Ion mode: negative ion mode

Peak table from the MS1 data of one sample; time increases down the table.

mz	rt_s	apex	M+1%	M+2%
272.788	618	9.1e0	-	-
151.877	618	4.1e0	-	-
134.897	618	2.7e1	-	-
118.992	618	1.0e1	-	-
135.902	619	1.2e1	-	-
144.925	619	1.2e1	-	-
485.286	619	1.1e1	-	-
127.871	620	2.7e1	-	-
146.945	620	1.2e1	-	-
287.780	620	8.1e0	-	-
162.839	621	1.8e1	-	-
195.812	621	1.3e1	-	-
190.930	621	9.1e0	-	-
118.936	621	1.2e1	-	-
218.866	621	8.8e0	-	-
155.869	621	5.8e0	-	-
144.920	622	1.5e1	-	-
168.837	623	4.1e0	-	-
170.833	623	1.4e1	-	-
217.866	624	1.1e1	-	-
187.975	625	1.1e1	-	-
339.203	625	1.0e1	-	-
127.872	626	2.5e1	-	-
195.814	626	1.3e1	-	-
199.852	627	1.7e1	-	-
249.150	627	1.6e1	-	-
218.873	627	1.2e1	-	-
103.918	627	1.0e1	-	-
157.860	627	6.9e0	-	-
101.941	628	1.0e1	-	-
118.995	628	6.1e0	-	-
188.849	628	6.1e0	-	-
165.904	629	4.1e0	-	-
197.809	629	1.6e1	-	-
168.844	629	1.2e1	-	-
249.836	629	3.0e0	-	-
125.929	630	1.8e1	-	-
144.923	630	1.3e1	-	-
113.926	630	5.1e0	-	-
135.903	630	9.0e0	-	-
187.982	631	7.8e0	-	-
173.872	632	1.9e1	-	-
217.866	632	1.1e1	-	-
200.851	632	8.1e0	-	-
265.826	632	3.0e0	-	-
134.982	632	7.5e0	-	-
418.962	633	1.4e1	-	-
123.900	633	8.1e0	-	-
141.860	633	7.1e0	-	-
129.871	633	6.1e0	-	-
172.827	634	1.2e1	-	-
102.946	634	3.0e1	-	-
136.899	634	1.0e1	-	-
173.868	635	1.1e1	-	-
134.892	636	2.7e1	-	-
161.867	636	1.6e1	-	-
137.012	636	2.9e1	-	-
197.810	636	1.2e1	-	-
168.837	636	1.1e1	-	-
199.801	636	8.6e0	-	-
217.868	637	9.1e0	-	-
134.991	637	1.3e1	-	-
102.950	638	2.8e1	-	-
170.838	638	1.3e1	-	-
101.929	638	1.1e1	-	-
112.984	638	7.1e0	-	-
162.843	639	1.7e1	-	-
135.899	639	1.2e1	-	-
229.014	639	4.1e0	-	-
114.936	640	2.0e1	-	-
178.872	640	4.1e0	-	-
125.927	641	2.2e1	-	-
143.865	641	7.2e0	-	-
162.839	642	1.7e1	-	-
405.273	642	1.3e1	-	-
113.924	642	5.1e0	-	-
725.555	642	3.0e0	-	-
162.983	642	1.6e1	-	-
217.857	642	9.1e0	-	-
112.990	644	9.1e0	-	-
177.842	644	6.4e0	-	-
195.816	644	1.7e1	-	-
155.868	645	9.1e0	-	-
122.897	645	6.0e0	-	-
217.864	645	1.0e1	-	-
162.986	645	8.7e0	-	-
183.021	646	1.4e1	-	-
199.807	646	1.0e1	-	-
118.927	646	1.5e1	-	-
207.840	646	9.9e0	-	-
162.843	647	1.7e1	-	-
145.935	647	1.3e1	-	-
339.200	647	9.1e0	-	-
118.995	647	5.1e0	-	-
187.978	648	7.1e0	-	-
190.830	648	3.0e0	-	-
143.864	649	9.1e0	-	-
197.811	649	1.6e1	-	-
170.837	649	1.4e1	-	-
420.786	650	5.1e0	-	-
